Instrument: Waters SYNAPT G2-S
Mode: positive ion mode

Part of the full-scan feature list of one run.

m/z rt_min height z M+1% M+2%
498.3069 8.04 2.1e4 2 54 -
681.4174 8.04 1.4e4 2 62 -
461.9426 8.04 6.9e3 3 115 -
476.6177 8.04 5.9e3 - - -
569.3413 8.04 5.7e3 - - -
678.9405 8.04 3.5e3 - - -
598.6927 8.04 3.5e3 - - -
141.9837 8.04 3.5e3 - - -
571.3541 8.12 5.2e4 2 59 -
593.3644 8.12 4.7e4 2 60 -
615.3798 8.12 3.2e4 2 60 -
510.6399 8.12 1.5e4 3 82 -
525.3127 8.12 1.2e4 3 95 -
568.8757 8.12 1.0e4 - - -
590.8880 8.12 9.8e3 - - -
841.5457 8.12 9.3e3 - - -
539.9886 8.12 8.8e3 3 85 -
754.9635 8.12 8.1e3 - - -
139.9883 8.12 7.9e3 - - -
776.4754 8.12 7.8e3 - - -
634.9148 8.12 6.4e3 - - -
554.6655 8.12 6.1e3 - - -
601.3589 8.12 5.9e3 - - -
623.3692 8.12 5.6e3 - - -
604.3893 8.12 5.0e3 2 54 -
527.3279 8.18 5.9e4 2 56 -
549.3382 8.18 5.6e4 2 57 -
688.4264 8.18 3.7e4 2 68 -
710.4400 8.18 2.4e4 2 67 -
466.6148 8.18 2.0e4 3 69 -
481.2898 8.18 1.9e4 3 75 -
732.4524 8.18 1.6e4 2 72 -
495.9639 8.18 1.6e4 3 86 -
574.0142 8.18 1.3e4 3 85 -
685.9491 8.18 1.1e4 - - -
588.6868 8.18 1.0e4 3 92 -
579.3425 8.18 9.3e3 - - -
603.3625 8.18 7.4e3 3 98 -
677.4374 8.18 6.7e3 - - -
707.9612 8.18 6.2e3 - - -
618.0379 8.18 5.0e3 - - -
100.9573 8.18 4.8e3 - - -
699.4477 8.18 4.4e3 2 65 -
740.4445 8.18 3.4e3 - - -
622.3875 8.24 8.0e4 2 64 -
644.4009 8.24 6.6e4 2 67 -
505.3144 8.24 5.5e4 - - -
483.3019 8.24 5.4e4 - - -
666.4136 8.24 4.5e4 2 67 -
529.9874 8.24 2.8e4 3 72 -
544.6625 8.24 2.2e4 3 77 -
641.9222 8.24 1.7e4 2 71 -
783.4870 8.24 1.6e4 2 71 -
652.3905 8.24 1.5e4 - - -
559.3371 8.24 1.4e4 3 95 -
451.9389 8.24 1.4e4 - - -
664.4357 8.24 9.9e3 - - -
633.4096 8.24 9.7e3 - - -
622.7126 8.24 8.6e3 3 93 -
805.9970 8.24 7.9e3 - - -
827.5106 8.24 6.1e3 - - -
769.4659 8.24 5.3e3 - - -
535.6490 8.24 4.8e3 - - -
578.3616 8.32 9.8e4 2 61 -
600.3750 8.32 7.4e4 2 62 -
717.4475 8.32 4.8e4 2 74 -
485.9613 8.32 3.5e4 3 63 -
739.4590 8.32 3.2e4 2 79 -
500.6369 8.32 2.9e4 3 82 -
518.3246 8.32 2.6e4 - - -
608.3658 8.32 2.4e4 1 23 -
578.6848 8.32 2.4e4 3 88 -
515.3123 8.32 2.2e4 3 79 -
761.4729 8.32 1.9e4 2 70 -
593.6950 8.32 1.6e4 3 63 -
259.1682 8.32 1.3e4 - - -
608.0331 8.32 1.2e4 - - -
567.3666 8.32 1.2e4 - - -
491.2890 8.32 1.0e4 - - -
737.4820 8.32 7.6e3 - - -
747.4502 8.32 6.6e3 - - -
584.0135 8.32 5.3e3 3 109 -
599.0218 8.32 4.9e3 - - -
686.0827 8.32 3.9e3 - - -
534.3355 8.38 9.6e4 2 54 -
673.4214 8.38 9.3e4 2 67 -
695.4343 8.38 6.3e4 2 67 -
556.8503 8.38 5.0e4 - - -
534.6595 8.38 3.6e4 3 83 -
471.2868 8.38 2.8e4 - - -
549.6689 8.38 2.7e4 - - -
564.0098 8.38 2.5e4 3 136 -
456.6106 8.38 2.4e4 - - -
670.9432 8.38 2.3e4 2 72 -
681.4083 8.38 1.9e4 1 35 27
627.3835 8.38 1.5e4 3 80 -
813.0056 8.38 1.4e4 2 69 -
693.4542 8.38 1.1e4 - - -
642.0559 8.38 9.9e3 3 106 -
834.5209 8.38 9.5e3 - - -
656.7325 8.38 8.1e3 3 90 -
703.9281 8.38 6.7e3 - - -
679.4266 8.38 6.0e3 - - -
569.6735 8.38 5.1e3 - - -
607.3821 8.47 1.3e5 2 64 -
629.3957 8.47 1.2e5 2 62 -
651.4077 8.47 9.9e4 2 66 -
490.3099 8.47 6.6e4 - - -
746.4678 8.47 5.0e4 2 77 -
519.9840 8.47 3.5e4 3 116 -
505.6428 8.47 3.3e4 - - -
768.4811 8.47 3.1e4 2 80 -
583.3573 8.47 3.0e4 3 91 -
626.9172 8.47 2.8e4 - - -
648.9307 8.47 2.4e4 - - -
598.3678 8.47 2.4e4 - - -
790.4933 8.47 1.9e4 2 99 -
612.7069 8.47 1.6e4 3 104 -
766.5028 8.47 9.2e3 - - -
581.7046 8.47 9.1e3 - - -
660.3982 8.47 6.8e3 - - -
605.3802 8.47 3.7e3 - - -
568.3382 8.53 8.1e5 - - -
585.3696 8.53 1.3e5 2 61 -
702.4421 8.53 8.4e4 2 80 -
724.4551 8.53 6.2e4 2 75 -
554.0062 8.53 3.8e4 3 84 -
568.6818 8.53 3.7e4 3 72 -
490.6334 8.53 3.5e4 3 80 -
476.2914 8.53 3.0e4 - - -
699.9638 8.53 2.8e4 - - -
819.5146 8.53 2.4e4 - - -
691.4507 8.53 1.7e4 - - -
841.5267 8.53 1.6e4 2 83 -
632.0550 8.53 1.6e4 3 107 -
722.4770 8.53 1.6e4 - - -
646.7299 8.53 1.4e4 3 94 -
710.9317 8.53 1.2e4 2 93 -
661.4026 8.53 7.9e3 - - -
594.3582 8.53 7.8e3 - - -
560.3387 8.53 4.9e3 - - -
189.1485 8.53 4.7e3 - - -
829.5100 8.53 4.3e3 - - -
690.7562 8.53 4.1e3 - - -
654.4133 8.53 3.5e3 - - -
520.3379 8.61 2.4e6 - - -
658.4161 8.61 1.2e5 2 67 -
563.3564 8.61 9.4e4 - - -
544.3373 8.61 9.2e4 1 30 -
541.3434 8.61 8.7e4 1 16 -
680.4291 8.61 8.4e4 2 69 -
775.4889 8.61 4.9e4 2 82 -
655.9376 8.61 3.7e4 - - -
524.6553 8.61 3.5e4 3 80 -
797.5020 8.61 3.0e4 2 81 -
539.3308 8.61 3.0e4 3 83 -
647.4244 8.61 2.0e4 - - -
617.3786 8.61 1.7e4 3 101 -
795.0242 8.61 1.1e4 - - -
601.0523 8.61 9.0e3 - - -
755.4700 8.61 7.9e3 - - -
664.4204 8.61 7.7e3 - - -
615.7261 8.61 7.3e3 - - -
689.4162 8.61 6.7e3 - - -
680.7522 8.61 6.6e3 3 93 -
145.1226 8.61 6.6e3 - - -
660.4214 8.61 4.9e3 - - -
281.1834 8.61 4.8e3 - - -
614.3904 8.68 1.4e5 2 64 -
636.4029 8.68 1.2e5 - - -
731.4626 8.68 8.0e4 2 72 -
753.4754 8.68 5.3e4 2 76 -
573.3534 8.68 4.1e4 3 87 -
509.9805 8.68 3.9e4 3 88 -
588.0288 8.68 3.0e4 3 95 -
611.9120 8.68 2.9e4 - - -
666.4076 8.68 2.9e4 1 41 -
728.9842 8.68 2.2e4 - - -
602.7037 8.68 2.1e4 3 105 -
603.3989 8.68 1.7e4 - - -
848.5358 8.68 1.6e4 - - -
651.7348 8.68 1.4e4 - - -
666.0758 8.68 1.0e4 - - -
635.4035 8.68 9.5e3 - - -
740.4521 8.68 9.2e3 - - -
572.3696 8.68 7.7e3 - - -
666.7438 8.68 6.5e3 - - -
640.3980 8.68 5.9e3 - - -
595.3674 8.68 5.6e3 - - -
203.1642 8.68 4.9e3 - - -
237.1579 8.68 3.6e3 - - -
310.2041 8.68 3.6e3 - - -
592.3770 8.74 1.3e5 - - -
687.4372 8.74 1.1e5 2 72 -
709.4496 8.74 8.6e4 2 76 -
544.0027 8.74 4.6e4 - - -
622.3820 8.74 3.8e4 1 29 -
684.9589 8.74 3.2e4 - - -
804.5099 8.74 3.1e4 2 83 -
475.3041 8.74 3.0e4 - - -
